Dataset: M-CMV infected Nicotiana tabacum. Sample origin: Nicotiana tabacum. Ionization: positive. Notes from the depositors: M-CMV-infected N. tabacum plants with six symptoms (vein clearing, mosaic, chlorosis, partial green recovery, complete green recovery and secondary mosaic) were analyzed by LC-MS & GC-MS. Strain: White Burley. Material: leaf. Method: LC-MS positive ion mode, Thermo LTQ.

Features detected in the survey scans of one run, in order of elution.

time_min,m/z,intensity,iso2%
4.85,926.7,1.1e4,-
4.85,974.5,1.0e4,-
4.85,233.0,9.8e3,-
4.85,946.2,9.7e3,-
4.86,241.2,1.7e4,-
4.86,909.5,1.5e4,-
4.86,964.2,1.3e4,-
4.86,277.3,1.0e4,-
4.86,905.7,1.0e4,-
4.86,588.3,3.2e4,-
4.86,593.5,2.4e4,-
4.86,243.4,1.6e4,-
4.86,881.2,1.4e4,-
4.86,270.3,9.2e3,-
4.86,611.9,9.1e3,-
4.87,885.8,1.1e4,-
4.88,363.4,3.8e4,-
4.88,450.3,3.3e4,-
4.88,541.3,2.2e4,-
4.88,903.8,1.1e4,-
4.88,566.3,1.1e4,-
4.88,138.3,1.0e4,-
4.88,571.5,1.0e4,-
4.88,540.3,1.0e4,-
4.89,250.3,5.0e4,-
4.89,521.4,1.2e4,-
4.89,522.3,9.4e3,-
4.90,331.2,3.8e4,-
4.90,726.3,1.3e4,-
4.91,332.4,2.4e4,-
4.91,731.6,1.4e4,-
4.91,501.6,1.2e4,-
4.91,585.4,1.1e4,-
4.91,319.3,2.5e4,-
4.91,233.4,1.5e4,-
4.91,531.6,1.3e4,-
4.91,381.4,1.2e4,-
4.91,306.3,1.1e4,-
4.92,286.5,4.1e4,-
4.92,322.2,3.0e4,-
4.92,160.2,1.2e4,-
4.92,323.2,1.1e4,-
4.92,734.6,1.1e4,-
4.93,340.1,4.6e4,-
4.93,223.2,4.1e4,-
4.93,193.1,1.3e4,-
4.93,634.7,1.3e4,-
4.93,542.5,1.3e4,-
4.93,524.4,1.2e4,-
4.93,403.4,9.3e3,-
4.93,261.3,9.3e3,-
4.93,425.3,9.2e3,-
4.93,336.4,1.1e4,-
4.93,897.8,1.0e4,-
4.94,452.3,3.6e4,-
4.94,416.3,1.5e4,-
4.94,454.4,1.4e4,-
4.95,313.2,4.4e4,-
4.95,295.3,3.4e4,-
4.95,790.0,3.3e4,-
4.95,684.4,3.1e4,-
4.95,529.6,2.7e4,-
4.95,418.3,2.4e4,-
4.95,455.4,1.8e4,-
4.95,419.3,1.6e4,-
4.95,743.4,1.4e4,-
4.95,781.0,1.4e4,-
4.95,688.7,1.1e4,-
4.95,631.3,1.0e4,-
4.95,742.3,9.6e3,-
4.95,717.6,9.3e3,-
4.95,905.2,9.1e3,-
4.96,375.4,4.1e4,-
4.96,789.7,4.1e4,-
4.96,450.3,2.9e4,-
4.96,700.7,2.7e4,-
4.96,373.3,2.4e4,-
4.96,773.4,2.4e4,-
4.96,321.3,2.0e4,-
4.96,999.8,2.0e4,-
4.96,370.3,1.8e4,-
4.96,745.9,1.5e4,-
4.96,632.8,1.4e4,-
4.96,611.2,1.4e4,-
4.96,417.3,1.3e4,-
4.96,543.4,1.3e4,-
4.96,778.1,1.3e4,-
4.96,420.4,1.2e4,-
4.96,610.1,1.2e4,-
4.96,439.3,1.2e4,-
4.96,714.4,1.2e4,-
4.96,644.4,1.1e4,-
4.96,385.4,1.1e4,-
4.96,687.3,1.0e4,-
4.96,384.4,1.0e4,-
4.96,818.5,9.8e3,-
4.96,640.5,9.8e3,-
4.96,689.7,9.6e3,-
4.96,549.4,9.1e3,-
4.96,734.2,4.1e4,28
4.96,763.0,4.0e4,-
4.96,739.6,3.6e4,-
4.96,247.3,2.5e4,-
4.96,602.4,1.7e4,-
4.96,612.1,1.6e4,-
4.96,451.4,1.4e4,-
4.96,555.5,1.2e4,-
4.96,761.6,1.2e4,-
4.96,730.5,1.1e4,-
4.96,591.4,9.8e3,-
4.96,524.1,9.6e3,-
4.97,368.4,2.4e4,-
4.97,412.5,1.6e4,-
4.97,277.3,1.5e4,-
4.97,686.3,1.1e4,-
4.97,471.5,9.2e3,-
4.98,547.6,2.8e4,-
4.98,588.3,2.8e4,-
4.98,906.0,1.7e4,-
4.98,401.5,1.6e4,-
4.98,536.2,1.1e4,-
4.98,308.4,1.1e4,-
4.98,887.9,3.7e4,-
4.98,617.6,3.3e4,-
4.98,593.5,2.4e4,-
4.98,857.8,1.7e4,-
4.98,242.3,1.5e4,-
4.98,583.6,1.4e4,-
4.98,605.6,1.4e4,-
4.98,881.5,1.1e4,-
4.98,914.7,9.5e3,-
4.98,248.2,9.3e3,-
4.99,876.5,1.8e4,-
4.99,865.7,1.7e4,-
4.99,901.8,1.5e4,-
4.99,443.4,1.3e4,-
4.99,402.4,1.1e4,-
4.99,583.1,1.1e4,-
5.00,278.5,2.8e4,-
5.00,235.2,2.3e4,-
5.00,299.4,1.9e4,-
5.00,621.5,1.8e4,-
5.00,298.3,1.6e4,-
5.00,501.5,1.5e4,-
5.00,569.6,1.5e4,-
5.00,864.7,1.5e4,-
5.00,565.4,1.0e4,-
5.00,633.5,1.0e4,-
5.00,567.5,1.0e4,-
5.00,338.3,3.2e4,-
5.00,485.5,1.1e4,-
5.00,885.7,1.1e4,-
5.00,463.3,1.1e4,-
5.00,489.4,1.1e4,-
5.00,541.4,9.3e3,-
5.01,998.3,5.2e4,-
5.01,461.5,3.0e4,-
5.01,456.3,2.1e4,-
5.01,462.3,1.8e4,-
5.01,323.3,1.5e4,-
5.01,237.2,1.3e4,-
5.01,519.3,1.2e4,-
5.01,457.4,1.1e4,-
5.01,874.7,9.5e3,-
5.01,970.8,9.3e3,-
5.02,998.0,5.3e4,-
5.02,992.5,4.9e4,-
5.02,322.2,2.4e4,-
5.02,271.3,2.3e4,-
5.02,525.5,1.9e4,-
5.02,221.2,1.2e4,-
5.02,616.9,1.1e4,-
5.02,746.7,1.1e4,-
5.02,566.4,9.1e3,-
5.03,266.3,2.7e4,-
5.03,815.8,2.4e4,-
5.03,863.7,1.7e4,-
5.03,810.6,1.5e4,-
5.03,307.3,1.5e4,-
5.03,122.1,1.3e4,-
5.03,505.5,1.2e4,-
5.03,192.3,1.1e4,-
5.03,817.7,9.2e3,-
5.03,244.2,5.0e4,-
5.03,340.4,4.2e4,-
5.03,314.4,2.1e4,-
5.03,341.4,2.0e4,-
5.03,859.9,1.7e4,-
5.03,669.6,1.4e4,-
5.03,699.4,1.2e4,-
5.03,564.4,1.1e4,-
5.03,767.6,9.5e3,-
5.03,791.7,9.1e3,-
5.04,251.2,4.8e4,-
5.04,903.5,2.4e4,-
5.04,409.4,2.0e4,-
5.04,698.8,1.1e4,-
5.04,640.5,1.0e4,-
5.04,551.4,9.6e3,-
5.05,418.5,3.3e4,-
5.05,285.4,2.8e4,-
5.05,334.4,2.0e4,-
5.05,834.5,1.2e4,-
5.05,355.5,4.8e4,-
5.05,793.1,4.4e4,-
5.05,996.9,3.8e4,-
5.05,814.8,3.8e4,-
5.05,313.2,3.4e4,-
5.05,335.4,3.0e4,-
5.05,360.4,2.0e4,-
5.05,812.5,1.4e4,-
5.05,816.8,1.3e4,-
5.05,448.4,1.0e4,-
5.05,447.4,9.4e3,-
5.05,796.3,9.2e3,-
5.06,638.2,5.3e4,-
5.06,302.4,5.2e4,-
5.06,432.1,4.9e4,-
5.06,286.6,4.9e4,-
5.06,643.5,4.8e4,-
5.06,437.4,4.4e4,-
5.06,819.2,1.6e4,-
5.06,598.9,1.6e4,-
5.06,880.7,1.5e4,-
5.06,597.7,1.3e4,-
5.06,296.2,1.2e4,-
5.06,932.4,1.1e4,-
5.06,350.3,1.1e4,-
5.06,640.1,1.1e4,-
5.06,412.4,1.0e4,-
5.06,721.6,1.0e4,-
5.06,700.5,1.0e4,-
5.06,825.9,1.0e4,-
5.06,623.4,9.7e3,-
5.06,467.5,9.1e3,-
5.06,824.0,9.1e3,-
5.06,595.7,9.1e3,-
5.07,257.2,4.9e4,-
5.07,645.5,3.4e4,-
5.07,300.4,2.3e4,-
5.07,893.5,2.1e4,-
5.07,794.9,1.1e4,-
5.07,665.4,9.7e3,-
5.07,717.5,9.3e3,-
5.08,95.4,4.9e4,-
5.08,317.3,3.3e4,-
5.08,603.5,3.1e4,-
5.08,274.4,1.7e4,-
5.08,480.4,1.6e4,-
5.08,312.3,4.7e4,-
5.08,344.4,4.1e4,-
5.08,583.6,2.7e4,-
5.08,687.5,2.1e4,-
5.08,840.7,1.6e4,-
5.08,342.4,1.4e4,-
5.08,250.2,1.4e4,-
5.08,366.3,1.4e4,-
5.08,282.3,9.1e3,-
5.09,567.5,4.3e4,-
5.09,728.6,1.8e4,-
5.09,583.4,1.8e4,-
5.09,881.9,1.7e4,-
5.09,365.4,1.6e4,-
5.09,510.6,1.6e4,-
5.09,594.7,1.2e4,-
5.09,470.5,1.1e4,-
5.09,864.5,1.1e4,-
5.09,767.7,9.5e3,-
5.10,359.4,5.2e4,-
5.10,216.3,2.0e4,-
5.10,865.0,1.4e4,-
5.10,296.5,1.3e4,-
5.10,390.6,1.0e4,-
5.10,403.6,1.0e4,-
5.10,565.8,9.5e3,-
5.11,715.6,3.5e4,-
5.11,278.5,3.0e4,-
5.11,402.6,2.1e4,-
5.11,527.5,1.4e4,-
5.11,908.1,1.2e4,-
5.11,358.5,4.8e4,-
5.11,254.2,3.2e4,-
5.11,509.5,3.1e4,-
5.11,858.2,1.7e4,-
5.11,413.4,1.6e4,-
5.11,701.5,1.6e4,-
5.11,797.7,1.6e4,-
5.11,862.7,1.6e4,-
5.11,364.2,1.2e4,-
5.11,857.6,1.0e4,-
5.11,703.6,9.7e3,-
5.12,346.4,3.7e4,-
5.12,436.3,3.4e4,-
5.12,441.5,3.3e4,-
5.12,723.6,2.0e4,-
5.12,882.7,1.3e4,-
5.12,615.6,1.2e4,-
5.12,718.6,1.2e4,-
5.12,719.5,1.1e4,-
5.12,666.7,1.1e4,-
5.12,593.6,1.0e4,-
5.12,259.3,9.8e3,-
5.12,866.9,9.8e3,-
5.13,659.6,4.3e4,-
5.13,440.6,3.9e4,-
5.13,511.4,3.4e4,28
5.13,945.8,1.7e4,-
5.13,745.4,1.4e4,-
5.13,881.1,1.4e4,-
5.13,752.8,1.3e4,-
5.13,746.1,1.1e4,-
5.13,858.7,1.1e4,-
5.13,611.4,9.7e3,-
5.13,503.6,9.3e3,-
5.13,850.5,4.5e4,-
5.13,474.3,3.3e4,-
5.13,446.3,3.3e4,-
5.13,231.2,3.2e4,-
5.13,866.4,3.1e4,-
5.13,760.1,3.0e4,-
5.13,453.3,2.9e4,-
5.13,502.0,2.3e4,-
5.13,253.3,2.2e4,-
5.13,272.3,2.0e4,-
5.13,149.1,1.8e4,-
5.13,372.5,1.6e4,-
5.13,454.6,1.5e4,-
5.13,488.4,1.4e4,-
5.13,750.2,1.1e4,-
5.13,744.4,1.1e4,-
5.13,508.5,1.1e4,-
5.13,536.6,1.0e4,-
5.13,516.2,9.5e3,-
5.13,807.2,9.4e3,-
5.14,799.6,3.7e4,19
5.14,794.3,2.4e4,-
5.14,489.5,1.7e4,-
5.14,414.5,1.5e4,-
5.14,738.7,1.1e4,-
5.14,749.2,1.1e4,-
5.14,756.6,1.1e4,-
5.14,589.5,1.0e4,-
5.14,976.7,9.3e3,-
5.15,330.3,4.9e4,-
5.15,673.4,4.5e4,-
5.15,217.1,3.5e4,-
5.15,335.4,2.8e4,-
5.15,239.2,2.7e4,-
5.15,331.3,2.0e4,-
5.15,293.3,1.7e4,-
5.15,883.3,1.3e4,-
5.15,352.3,1.2e4,-
5.15,725.0,1.2e4,-
5.15,257.3,2.7e4,-
5.15,553.5,2.0e4,-
5.15,417.3,1.8e4,-
5.15,685.4,1.6e4,-
5.15,691.6,1.6e4,-
5.15,470.6,1.4e4,-
5.15,537.4,1.1e4,-
5.15,793.7,1.1e4,-
5.15,175.1,1.0e4,-
5.16,639.4,3.4e4,-
5.16,701.5,2.7e4,-
5.16,886.7,2.7e4,-
5.16,780.7,1.7e4,-
5.16,712.4,1.5e4,-
5.16,692.6,1.4e4,-
5.16,966.5,1.3e4,-
5.16,991.4,1.2e4,-
5.17,696.3,1.6e4,-
5.17,907.3,9.8e3,-
5.18,275.2,3.8e4,-
5.18,367.4,2.1e4,-
5.18,297.3,2.1e4,-
5.18,743.5,1.2e4,-
5.18,195.1,3.9e4,-
5.18,699.6,3.4e4,-
5.18,209.2,2.7e4,-
5.18,667.5,2.2e4,-
5.18,638.5,1.9e4,-
5.18,393.5,1.8e4,-
5.18,774.7,1.7e4,-
5.18,728.8,1.5e4,-
5.18,507.0,1.4e4,-
5.18,694.4,1.4e4,-
5.18,721.0,1.3e4,-
5.18,336.4,1.2e4,-
5.18,878.3,1.1e4,-
5.18,870.6,1.0e4,-
5.18,809.9,1.0e4,-
5.19,468.7,5.5e4,-
5.19,409.4,4.0e4,-
5.19,469.5,3.2e4,-
5.19,387.4,3.1e4,-
5.19,437.4,2.5e4,-
5.19,635.7,1.4e4,-
5.19,637.8,1.0e4,-
5.19,569.7,1.0e4,-
5.19,695.5,9.9e3,-
